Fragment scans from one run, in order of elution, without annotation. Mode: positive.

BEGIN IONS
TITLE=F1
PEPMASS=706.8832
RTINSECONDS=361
560.3154 999
398.3203 583
561.3193 347
399.3543 144
562.3058 127
380.2719 74
381.3614 32
368.2284 19
367.2620 19
400.4054 16
595.2469 15
384.2184 13
601.9910 13
418.1795 13
397.3654 12
561.6495 12
563.3253 12
471.1155 12
END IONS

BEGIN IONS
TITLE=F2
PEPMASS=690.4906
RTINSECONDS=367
673.1755 999
688.3556 981
544.4051 893
672.1843 723
398.3002 667
670.0556 515
671.1201 514
671.3145 369
529.0399 341
545.3322 289
670.3354 261
679.5114 238
399.3126 228
517.1457 228
557.1785 226
653.2908 214
644.0148 206
654.0083 199
END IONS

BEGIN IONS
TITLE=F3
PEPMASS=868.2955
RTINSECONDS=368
706.4206 999
722.4385 877
865.4940 727
723.4450 427
398.3407 401
866.5313 360
707.4672 316
850.4998 126
724.4358 106
399.3440 87
851.4243 75
708.3879 66
864.4982 60
560.3550 59
848.1196 48
366.2577 43
848.4774 42
704.3546 40
END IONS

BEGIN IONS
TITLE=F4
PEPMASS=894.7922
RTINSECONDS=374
706.4496 999
834.4847 753
748.4796 678
398.3490 532
707.4097 452
749.4750 316
835.5037 278
734.4597 133
399.3103 100
750.3957 88
892.5249 85
380.3398 83
836.4904 83
735.3857 80
560.3770 74
764.4986 73
708.4404 71
688.4133 66
END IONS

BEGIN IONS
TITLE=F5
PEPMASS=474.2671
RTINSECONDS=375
321.0772 999
205.1541 740
456.1107 454
248.1012 430
455.1863 377
247.0757 298
322.1140 286
457.2343 284
454.1870 236
338.1146 171
204.1299 153
437.2317 123
249.0961 110
206.1082 98
427.3309 95
439.1706 88
456.7029 70
438.1661 69
END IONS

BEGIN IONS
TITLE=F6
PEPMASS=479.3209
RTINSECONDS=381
435.1640 999
461.0996 913
417.2117 688
191.0513 547
382.1556 547
327.0547 480
397.6534 435
460.2029 384
339.0923 380
321.6917 341
397.9969 322
382.8097 303
434.2858 299
383.0949 287
462.1466 274
377.1645 266
386.2152 261
383.8870 236
END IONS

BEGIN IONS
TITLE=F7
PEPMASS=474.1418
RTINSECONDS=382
338.1362 999
455.2345 955
437.1894 799
436.2071 763
454.2266 706
456.2299 645
457.2171 524
439.2374 458
438.2180 310
418.1389 296
339.1439 245
321.0173 242
421.2509 215
322.1123 212
203.1025 197
409.2238 191
205.2208 187
369.1447 178
END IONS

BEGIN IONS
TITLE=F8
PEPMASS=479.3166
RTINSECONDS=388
434.2129 999
461.1660 291
435.2158 247
460.2042 230
462.2833 211
459.1520 182
417.1999 109
421.2131 108
463.1829 86
441.1868 76
191.0341 70
390.2445 65
391.0072 65
419.1740 64
331.1910 62
379.2239 58
442.2019 58
450.2727 53
END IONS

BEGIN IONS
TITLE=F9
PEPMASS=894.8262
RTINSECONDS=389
748.4317 999
749.3914 451
750.4361 104
834.5049 83
380.2844 56
851.3032 34
835.4691 32
398.3228 29
381.3547 25
673.5408 23
706.3506 22
399.2721 22
603.4213 21
366.3001 21
875.4294 19
586.4338 18
587.4739 17
602.3236 16
END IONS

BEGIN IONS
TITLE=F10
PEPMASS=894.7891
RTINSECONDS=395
748.4559 999
749.4378 522
834.4237 218
874.3923 172
750.4580 128
876.3893 127
734.3585 114
883.5234 107
847.1855 96
860.2978 89
706.4526 87
875.4503 85
822.0876 77
857.1832 77
805.9395 77
832.0089 75
858.2185 74
835.5316 74
END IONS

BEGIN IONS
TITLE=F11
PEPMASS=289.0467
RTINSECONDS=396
167.0234 999
269.1239 382
271.1198 301
231.0296 287
149.1360 239
261.1870 223
173.1166 162
196.9953 162
245.1400 149
140.9574 147
232.0719 144
229.1165 131
259.0880 110
187.1093 100
168.9036 96
159.9280 93
211.0035 88
233.0474 84
END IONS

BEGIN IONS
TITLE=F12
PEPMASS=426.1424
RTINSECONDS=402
136.0343 999
406.2798 408
408.2125 387
407.1548 359
407.3503 164
267.1757 157
409.1112 130
273.1022 122
352.1816 110
302.0910 105
423.9896 105
390.3054 100
391.1556 98
274.1016 98
394.1558 97
350.1791 94
337.1315 92
399.1591 86
END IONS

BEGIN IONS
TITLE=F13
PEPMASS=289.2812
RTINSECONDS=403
271.0743 999
269.1048 597
215.1848 360
261.1713 334
163.1498 306
207.0195 241
227.0369 235
177.0788 230
259.1496 230
181.1247 224
270.0818 214
231.0361 206
245.1819 206
140.9555 204
183.0966 195
246.0607 173
242.1859 171
253.0508 167
END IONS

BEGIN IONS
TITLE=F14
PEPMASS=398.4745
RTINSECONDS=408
327.2479 999
157.1400 821
383.2974 619
136.0793 563
253.1637 529
145.1045 483
382.3095 399
380.2473 342
197.1091 306
126.1231 291
232.0455 265
328.2830 259
396.2967 242
159.1641 232
147.1034 213
142.1007 212
166.2074 173
185.1403 171
END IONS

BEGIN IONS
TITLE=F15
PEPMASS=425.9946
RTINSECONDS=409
273.1117 999
407.2006 372
406.2108 146
274.1165 142
408.1389 121
389.2540 101
365.0851 95
380.1108 82
362.1471 81
243.0060 66
337.0812 65
402.1804 62
378.1580 56
379.2682 53
285.1683 51
328.1550 49
396.1965 46
350.1442 45
END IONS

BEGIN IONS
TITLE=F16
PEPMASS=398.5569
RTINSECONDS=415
380.2658 999
157.0934 763
381.2458 681
342.3188 632
189.1704 512
159.1411 432
382.3135 431
341.2279 421
115.1402 406
326.0881 376
164.0981 374
339.1573 356
328.1876 346
309.1158 345
149.0913 337
383.2259 321
388.1524 310
356.1866 300
END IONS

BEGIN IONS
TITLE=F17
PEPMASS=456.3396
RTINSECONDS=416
438.1952 999
439.2483 435
420.1561 419
437.2204 217
421.2240 190
241.1670 98
402.1851 85
411.1577 82
440.2134 75
436.2655 74
403.2194 68
267.1487 64
249.1361 56
419.2328 53
420.4035 52
375.2262 40
240.0990 40
425.9930 39
END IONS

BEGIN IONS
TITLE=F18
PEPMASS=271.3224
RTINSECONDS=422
253.1640 999
212.1540 722
251.0925 685
251.9905 581
153.1471 554
193.8343 546
110.9891 507
209.0913 499
258.0844 443
124.9907 431
254.1799 407
163.0531 383
236.9590 352
255.1785 333
253.8160 324
185.0844 310
256.1479 266
158.2086 247
END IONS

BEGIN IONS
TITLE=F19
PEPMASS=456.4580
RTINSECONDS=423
438.1868 999
420.1934 549
439.2184 368
421.2405 265
437.2662 196
402.2148 133
403.2170 124
225.1643 119
249.1243 84
267.1485 81
440.1379 80
241.1833 77
207.0783 56
216.0632 54
419.2672 52
208.0509 51
172.0184 43
411.2545 43
END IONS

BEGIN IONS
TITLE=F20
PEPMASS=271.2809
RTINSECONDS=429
251.1129 999
253.0839 311
225.0966 251
219.1113 226
252.2522 202
255.0290 196
252.0376 176
217.0939 162
228.9909 141
250.0574 128
254.0593 128
223.0434 126
241.0777 123
210.0949 107
213.0219 106
159.1654 103
243.0636 97
248.2404 90
END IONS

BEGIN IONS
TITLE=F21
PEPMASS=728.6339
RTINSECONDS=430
710.3242 999
709.2752 691
711.2936 475
693.3190 302
708.3098 259
692.3450 248
708.0293 171
691.1590 153
510.2738 97
458.6916 92
675.3127 89
681.2001 87
726.5865 84
695.1413 79
666.5809 78
582.3129 76
587.2697 75
694.3295 75
END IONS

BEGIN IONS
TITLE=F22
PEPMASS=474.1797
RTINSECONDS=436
456.2041 999
438.2053 853
457.2327 395
455.1929 363
454.1956 357
439.2233 290
420.2263 198
428.2184 152
436.2075 134
437.2039 104
421.2331 101
429.1401 76
427.2726 71
409.3070 60
172.0600 57
225.1857 55
240.0886 54
285.1485 45
END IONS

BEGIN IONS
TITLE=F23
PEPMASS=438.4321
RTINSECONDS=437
420.2045 999
421.2035 736
419.2302 406
402.1570 189
225.1651 174
267.1380 170
403.2167 151
393.2367 115
390.1900 97
172.0031 95
249.0947 86
409.0401 82
291.1333 69
241.1846 66
251.0953 64
375.1427 63
410.0909 63
309.1798 61
END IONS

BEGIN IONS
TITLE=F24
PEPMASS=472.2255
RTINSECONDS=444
426.2638 999
455.1953 768
452.2097 740
454.1922 706
436.1820 592
453.2219 529
427.2481 459
438.2508 259
437.2823 257
428.1859 224
452.9444 201
456.1732 164
391.1619 114
419.1756 111
420.2068 110
183.1467 104
425.1182 99
418.2451 92
END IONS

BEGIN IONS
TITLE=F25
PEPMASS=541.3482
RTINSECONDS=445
409.2676 999
410.2322 390
522.2218 247
523.2893 181
524.2544 163
175.0786 104
525.2208 83
481.2190 80
530.6130 75
507.1497 75
522.6564 75
517.7662 62
495.1165 61
488.1261 61
506.3037 60
510.1418 60
464.3434 57
289.1943 57
END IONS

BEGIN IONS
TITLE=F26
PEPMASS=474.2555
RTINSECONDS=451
438.2111 999
456.1920 472
439.1858 302
420.2094 232
457.1973 98
421.1933 92
402.2352 59
455.2501 57
172.0306 54
239.1861 32
285.1853 29
267.1643 28
454.2654 24
240.1492 23
215.1493 22
403.2104 22
237.1285 18
215.9854 17
END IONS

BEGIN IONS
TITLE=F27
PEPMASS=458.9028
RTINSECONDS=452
169.0841 999
439.2154 701
441.2213 295
440.2057 230
421.1753 146
177.0741 145
442.1765 112
423.2843 89
403.2073 80
405.2442 78
170.0177 64
282.1502 47
393.2548 47
384.1166 44
412.0604 44
415.2372 44
398.1318 44
297.1553 43
END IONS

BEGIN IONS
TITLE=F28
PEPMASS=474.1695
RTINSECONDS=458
438.2199 999
456.2135 611
454.1842 420
455.2300 329
457.1762 315
439.2057 240
420.1978 178
437.2116 174
267.2029 157
436.2321 145
421.2477 113
239.1489 102
188.0723 72
458.2236 65
413.1654 65
440.1270 63
172.1012 62
408.1910 58
END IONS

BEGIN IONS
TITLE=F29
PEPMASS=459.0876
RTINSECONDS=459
439.2259 999
441.2423 744
440.1953 352
421.1898 302
442.1730 237
169.0471 152
423.2308 126
411.2211 111
413.2652 90
405.2339 89
426.1819 87
429.2925 83
425.2036 81
421.3734 79
439.8632 75
291.1670 75
450.7887 70
300.1758 69
END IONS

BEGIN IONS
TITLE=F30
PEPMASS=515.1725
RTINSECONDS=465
231.1042 999
307.0905 900
199.0528 689
483.1229 635
325.1086 438
497.2408 370
495.2133 325
484.1160 277
496.1796 272
465.1389 258
487.1730 235
281.0607 214
230.1264 176
485.0510 176
494.9982 163
191.0706 150
457.2374 139
493.1638 139
END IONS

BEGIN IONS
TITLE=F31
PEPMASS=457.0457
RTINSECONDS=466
438.1974 999
439.1825 504
420.1966 439
437.2969 295
421.1863 273
424.2184 176
440.2384 153
409.1574 100
425.2634 99
412.2120 79
343.1268 76
439.3706 69
419.1866 60
241.1611 60
402.1227 58
397.2116 58
239.1426 57
172.0794 57
END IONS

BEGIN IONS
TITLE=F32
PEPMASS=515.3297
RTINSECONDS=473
496.1308 999
498.1558 987
483.1006 921
497.1379 811
496.3861 636
480.3484 552
325.1600 460
484.1457 447
478.1479 438
455.2048 434
281.0984 420
439.2413 406
499.1872 399
452.2355 388
449.0846 383
487.1465 380
332.1733 374
231.1010 373
END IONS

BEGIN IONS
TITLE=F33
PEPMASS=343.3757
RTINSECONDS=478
240.2342 999
283.0167 190
247.0481 140
214.9995 114
311.0598 87
324.9989 68
177.1432 66
314.0994 59
253.0584 52
216.0350 51
282.7952 50
324.0879 48
323.1904 44
307.0303 43
317.3665 39
229.0772 35
129.0698 34
307.2097 34
END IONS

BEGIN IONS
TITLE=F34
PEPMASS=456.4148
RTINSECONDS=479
438.2058 999
402.1713 580
420.2080 549
172.0362 441
439.1758 424
239.1628 344
403.1499 209
154.0269 201
421.2154 181
267.1182 172
237.1310 157
241.1846 124
437.1439 115
240.1609 80
182.0396 68
384.1435 67
411.2214 61
199.1816 60
END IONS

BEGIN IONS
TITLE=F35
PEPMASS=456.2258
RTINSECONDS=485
438.1765 999
420.2169 570
439.2350 452
437.2276 349
436.1624 284
402.1779 199
421.2066 165
172.0605 149
403.2402 117
239.1473 110
410.2524 89
411.2366 88
257.2288 81
393.1152 79
255.2023 69
283.1769 67
267.1806 61
419.1784 60
END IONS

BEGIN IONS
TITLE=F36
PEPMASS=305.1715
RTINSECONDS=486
287.1839 999
285.1056 683
271.1202 496
275.0991 427
259.0894 376
280.9680 353
243.1865 313
247.2303 310
277.0269 298
257.1352 281
245.0305 267
231.0257 239
269.0468 211
289.0401 210
285.7217 201
191.0430 195
272.9955 192
197.0597 191
END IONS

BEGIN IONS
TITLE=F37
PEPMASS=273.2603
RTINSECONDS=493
199.0353 999
231.0075 729
191.0109 613
232.0216 378
240.9377 236
131.0927 219
230.0845 121
224.9588 100
218.1156 87
159.2073 66
200.0530 58
254.0213 54
211.9898 28
162.9852 25
END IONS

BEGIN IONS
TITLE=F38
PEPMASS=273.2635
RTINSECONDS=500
199.0122 999
231.0819 410
254.1731 352
241.0223 286
131.1060 174
255.0974 164
197.0842 146
191.0184 138
244.0529 130
191.1985 121
245.1031 119
216.0161 114
121.0573 110
249.9485 85
184.9907 74
212.0888 73
200.1840 72
157.1155 68
END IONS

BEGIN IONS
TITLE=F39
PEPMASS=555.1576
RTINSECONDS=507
537.2396 999
536.1702 619
509.0691 599
538.3123 476
535.3106 458
493.2672 354
510.0226 332
535.0502 324
327.1451 289
507.0746 279
273.0610 275
523.0831 267
536.7220 249
422.1810 242
491.0423 231
518.2572 220
508.1039 211
438.1671 197
END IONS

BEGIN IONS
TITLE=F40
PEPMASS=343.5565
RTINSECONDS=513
199.0499 999
240.1944 840
262.0379 631
231.0674 556
311.0162 369
264.0046 133
307.1286 123
325.2625 122
273.1485 104
200.0795 103
326.1707 97
244.9532 97
230.1308 94
333.1340 92
311.9992 85
270.0682 83
297.0824 80
247.0944 77
END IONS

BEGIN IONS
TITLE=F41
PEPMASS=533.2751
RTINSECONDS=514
514.3075 999
515.2034 947
513.2742 686
399.9780 650
516.0945 625
471.0515 562
347.0414 426
486.3439 424
491.2204 408
485.1739 398
503.1703 380
500.1288 362
489.0982 351
487.1875 328
497.2510 314
229.0826 309
371.1300 303
435.1282 298
END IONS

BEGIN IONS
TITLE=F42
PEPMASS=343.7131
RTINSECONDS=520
199.0152 999
231.1046 565
311.1132 297
272.9875 219
153.0237 172
315.1380 164
240.2675 119
191.1345 105
312.0673 97
316.0694 96
273.1364 93
200.0127 85
287.1688 78
131.1030 78
327.2501 70
338.7719 62
167.1104 57
230.1144 51
END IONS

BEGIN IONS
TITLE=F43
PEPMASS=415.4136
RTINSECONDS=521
119.0891 999
295.0716 278
247.0355 175
133.1544 149
397.1313 105
398.2250 89
277.0826 86
399.1837 67
397.3499 62
279.0865 52
406.4211 51
260.0219 46
120.0591 46
409.9212 43
295.9454 38
229.1334 36
396.0528 34
350.1802 32
END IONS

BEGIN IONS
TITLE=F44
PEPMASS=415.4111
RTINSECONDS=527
119.1177 999
397.1568 289
295.0521 257
396.0870 110
396.4276 109
277.0139 103
133.0444 100
379.0143 93
395.3439 80
279.0780 74
271.1683 69
307.0222 66
395.0827 64
227.0989 61
259.0510 56
303.1460 54
373.2587 54
405.3353 50
END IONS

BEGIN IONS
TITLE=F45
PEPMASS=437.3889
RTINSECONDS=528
420.2008 999
418.2009 607
419.2370 455
303.1139 354
225.0936 286
402.1593 223
267.1286 208
417.2147 149
421.2100 121
377.2408 117
239.1896 110
376.2705 106
429.2062 99
426.7248 98
391.1848 98
384.8098 96
414.7220 93
395.0293 86
END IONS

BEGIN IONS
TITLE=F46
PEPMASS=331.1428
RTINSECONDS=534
268.3291 999
311.2444 650
312.1900 379
299.0618 350
313.2203 258
269.2914 190
237.1871 173
273.0674 164
199.0857 156
159.0372 132
284.3218 117
301.2001 114
219.1102 112
293.1364 109
230.0771 107
255.1552 106
270.3328 100
163.0452 91
END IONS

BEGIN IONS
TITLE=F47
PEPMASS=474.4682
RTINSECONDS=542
456.1963 999
438.2294 871
439.1869 333
457.1841 329
420.2038 225
455.1721 202
172.0649 158
402.2121 137
335.2566 115
443.2013 100
421.1647 83
154.0735 81
239.1534 79
454.2710 66
437.1394 58
429.2346 57
415.2010 55
458.2770 50
END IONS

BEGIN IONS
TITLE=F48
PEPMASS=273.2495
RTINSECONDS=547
254.0547 999
253.1169 758
255.0813 632
144.0904 429
198.9992 427
254.2449 272
231.0661 267
256.2484 258
249.8686 200
189.1653 177
163.1740 170
203.1490 168
241.0298 159
211.0924 156
158.9932 155
213.0395 155
228.1501 146
235.2751 138
END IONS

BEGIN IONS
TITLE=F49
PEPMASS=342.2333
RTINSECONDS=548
186.2338 999
200.1865 136
246.0119 118
340.3644 92
283.1546 52
323.1314 50
311.1174 48
155.1375 38
282.2307 33
315.2221 31
233.0856 30
187.9602 28
199.1145 27
325.2614 27
328.0815 25
218.0335 24
324.3200 23
322.3257 22
END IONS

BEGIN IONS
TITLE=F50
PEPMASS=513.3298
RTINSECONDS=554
257.0284 999
255.0130 703
239.0392 598
229.0271 581
495.0807 265
453.0646 251
283.0011 207
467.0158 198
240.0766 185
258.0100 167
477.0227 164
256.0712 159
259.0171 134
451.0988 125
485.1698 114
230.1057 107
265.0352 105
241.0860 77
END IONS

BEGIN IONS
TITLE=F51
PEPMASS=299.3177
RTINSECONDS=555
279.1753 999
231.0538 558
199.0161 383
267.1049 249
280.1533 188
191.1357 180
229.9970 164
131.1131 109
282.3238 102
261.1678 100
285.0583 90
271.0148 87
281.1845 77
239.1197 70
141.1177 65
280.3477 64
243.1413 56
284.1137 53
END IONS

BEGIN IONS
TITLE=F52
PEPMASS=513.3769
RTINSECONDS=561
494.1806 999
257.0081 931
345.1490 813
496.2741 663
495.2285 651
394.2604 574
255.0758 541
453.0925 520
511.2242 503
229.0178 444
493.2468 414
483.1333 406
497.1483 395
239.0430 381
468.1307 297
482.1847 285
451.1907 244
502.2463 244
END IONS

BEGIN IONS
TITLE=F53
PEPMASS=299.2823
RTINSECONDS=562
279.2054 999
280.2153 224
263.1084 211
141.1423 174
159.1118 132
243.1353 122
281.3040 111
231.0525 104
282.1330 102
273.0631 94
219.9784 85
261.1624 83
241.9998 81
196.1162 80
201.0486 79
199.1313 75
241.0954 71
253.2084 64
END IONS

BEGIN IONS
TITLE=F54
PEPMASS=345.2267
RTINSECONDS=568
313.0915 999
301.1110 698
240.2365 217
327.1735 212
269.0913 152
314.1100 140
295.0555 129
258.9698 96
302.1755 74
270.1132 68
312.6953 67
186.0965 65
273.1622 63
329.0887 60
317.1078 56
296.0716 54
245.2124 44
328.0292 43
END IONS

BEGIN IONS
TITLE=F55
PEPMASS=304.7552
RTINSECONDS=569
212.2258 999
127.0754 539
235.0564 453
205.0482 337
223.0193 310
273.1206 234
285.1663 157
213.1916 108
203.0913 91
287.1962 87
255.1558 65
109.0771 63
231.0497 59
148.9738 52
262.8701 43
177.0613 36
282.0533 32
201.9362 31
END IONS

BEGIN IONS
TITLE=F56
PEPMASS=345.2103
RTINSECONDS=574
282.2751 999
326.3513 260
240.2198 248
244.9623 246
283.2433 162
255.2256 155
327.2151 140
301.2012 137
325.2126 108
313.1400 93
295.1602 74
199.0208 68
328.1748 64
231.0025 56
256.1757 55
183.0532 50
286.0253 47
316.1700 46
END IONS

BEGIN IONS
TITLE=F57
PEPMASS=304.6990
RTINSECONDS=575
285.2045 999
273.1539 754
289.1092 658
286.1589 641
280.7460 606
259.0290 330
281.7898 330
223.0498 320
275.1226 300
287.2559 284
219.0663 246
217.0247 242
267.2524 241
261.0083 232
280.9738 200
205.0662 196
257.2673 193
231.0648 180
END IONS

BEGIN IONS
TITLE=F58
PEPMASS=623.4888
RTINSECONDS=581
423.1944 999
551.2076 711
569.1584 569
495.2186 488
369.1042 456
607.2469 377
477.1942 327
605.1865 294
552.1467 279
424.1727 248
604.2731 228
563.3221 225
578.2576 215
441.2519 184
576.5190 177
592.2098 166
381.1073 139
599.3967 133
END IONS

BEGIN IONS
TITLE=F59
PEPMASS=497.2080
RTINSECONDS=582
478.3471 999
327.1300 498
479.3208 493
289.0911 279
465.1512 221
469.1788 178
480.2701 163
307.0638 120
261.0591 103
477.2637 102
453.2197 95
466.1186 93
236.1351 90
437.0908 88
328.0643 81
231.1402 58
421.3207 58
424.1230 56
END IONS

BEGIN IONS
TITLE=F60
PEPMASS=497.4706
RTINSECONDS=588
327.1240 999
289.0878 284
328.1710 224
307.0722 215
465.0845 201
478.3122 157
261.0701 134
479.3627 99
469.1456 84
231.0211 72
481.2181 68
290.0990 66
465.2975 63
419.1681 62
295.1200 60
199.0697 59
487.2295 56
439.1506 54
END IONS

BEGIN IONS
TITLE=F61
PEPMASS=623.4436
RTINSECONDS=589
349.1520 999
469.1354 563
419.1723 536
621.3423 442
605.2442 102
299.1842 102
604.2734 101
603.1290 70
607.2986 62
312.9669 57
192.9456 54
606.2615 51
348.1685 50
423.1972 48
577.2576 47
591.1449 46
263.0528 44
369.1251 40
END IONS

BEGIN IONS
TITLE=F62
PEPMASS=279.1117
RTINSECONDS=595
243.1881 999
261.1823 733
173.1263 642
187.1653 573
209.1515 546
159.1219 442
151.1417 426
109.1463 410
135.1221 410
195.1568 399
191.1025 390
163.1429 384
123.1565 383
149.0594 355
165.1096 351
223.0724 282
177.0995 259
181.0550 231
END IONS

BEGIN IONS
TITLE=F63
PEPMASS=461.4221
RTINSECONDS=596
305.0983 999
419.1710 531
255.1055 344
443.2861 306
444.1267 192
442.1346 169
451.1460 165
445.1815 143
304.0725 130
444.3378 125
450.1219 120
203.1265 107
317.1656 107
429.0658 106
362.3210 105
425.2542 105
439.2062 95
273.1195 86
END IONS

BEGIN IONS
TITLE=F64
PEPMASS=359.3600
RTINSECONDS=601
327.1559 999
199.0242 494
231.0994 352
328.1296 205
273.0904 183
295.1140 119
200.0799 62
274.1301 53
191.0648 49
232.0791 36
131.1670 27
230.1099 26
169.1296 23
331.1688 23
159.0495 17
229.0080 12
213.0936 11
END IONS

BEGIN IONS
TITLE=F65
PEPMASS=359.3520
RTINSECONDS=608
327.1160 999
199.0711 274
231.0609 270
273.0624 199
295.1141 153
328.1495 134
229.9803 35
232.2684 35
200.0850 33
232.0238 22
331.1434 21
225.0051 19
263.1158 19
191.0903 15
340.2731 14
215.0316 13
258.0503 13
168.9942 13
END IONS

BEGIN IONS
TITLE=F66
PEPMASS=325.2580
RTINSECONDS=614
230.1224 999
199.0351 732
231.0443 531
293.1060 486
305.1691 409
306.1897 262
307.2166 175
229.0657 165
241.0301 142
131.0563 122
282.1219 111
205.0412 110
282.2828 100
156.9852 99
177.0128 98
191.2475 98
308.2189 96
242.9075 93
END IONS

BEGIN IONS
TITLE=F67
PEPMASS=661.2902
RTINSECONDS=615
453.1674 999
581.2947 610
579.3298 460
543.3148 434
641.3148 379
455.1807 356
642.3502 296
325.1256 287
629.2131 256
645.1925 221
359.1759 208
633.2023 202
454.1592 153
348.0740 145
601.0638 138
644.2614 133
349.1477 132
343.1851 130
END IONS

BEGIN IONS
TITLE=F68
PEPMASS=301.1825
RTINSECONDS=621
245.0206 999
170.9837 121
255.0874 114
282.2222 85
189.1050 58
246.0255 53
271.0844 50
283.2700 50
296.9283 39
281.0217 35
282.9589 29
150.9905 29
183.2112 27
224.0841 25
END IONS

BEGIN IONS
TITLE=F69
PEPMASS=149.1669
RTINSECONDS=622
139.9266 999
END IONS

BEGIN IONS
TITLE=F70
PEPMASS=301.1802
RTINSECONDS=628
255.1237 999
281.2377 985
245.0045 765
283.1070 562
143.0219 485
186.9283 350
209.0843 306
151.1154 286
248.9283 285
274.2095 254
113.0538 237
187.2169 220
237.0247 198
122.9595 186
273.1780 181
END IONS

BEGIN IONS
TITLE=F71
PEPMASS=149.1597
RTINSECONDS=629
136.1158 999
130.0838 559
END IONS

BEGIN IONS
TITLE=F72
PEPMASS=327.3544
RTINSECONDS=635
231.1317 999
198.9796 811
295.1044 536
191.0854 290
229.0600 151
255.1158 148
230.0475 132
216.9594 92
312.1761 89
227.0235 67
239.2450 65
138.0218 54
299.1532 51
296.1397 50
246.0526 44
314.1781 43
199.9907 41
212.9906 36
END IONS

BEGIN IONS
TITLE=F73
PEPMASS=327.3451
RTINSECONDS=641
199.0174 999
231.0495 905
230.0654 528
295.1408 408
229.0035 207
232.0939 182
310.9916 128
186.2264 127
131.0942 116
313.0421 94
310.2797 85
182.0217 82
296.0679 76
317.6765 74
314.1094 69
191.1754 63
299.0730 60
185.2366 56
END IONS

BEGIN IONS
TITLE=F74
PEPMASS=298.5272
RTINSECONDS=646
183.1323 999
279.2100 765
184.0924 101
280.2445 78
261.1819 65
251.2856 44
223.0679 15
268.0843 14
133.1505 14
165.0935 13
141.1619 12
243.2629 11
262.2620 10
END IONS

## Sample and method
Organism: Fungi
Instrument: amaZon X
Preparation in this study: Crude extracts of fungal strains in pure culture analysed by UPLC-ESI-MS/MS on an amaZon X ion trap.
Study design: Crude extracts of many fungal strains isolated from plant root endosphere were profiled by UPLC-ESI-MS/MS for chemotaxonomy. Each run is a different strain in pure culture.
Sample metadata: method: UPLC-ESI-MS/MS, amaZon X; material: crude extract of pure fungal culture; setting: root endosphere isolate
Data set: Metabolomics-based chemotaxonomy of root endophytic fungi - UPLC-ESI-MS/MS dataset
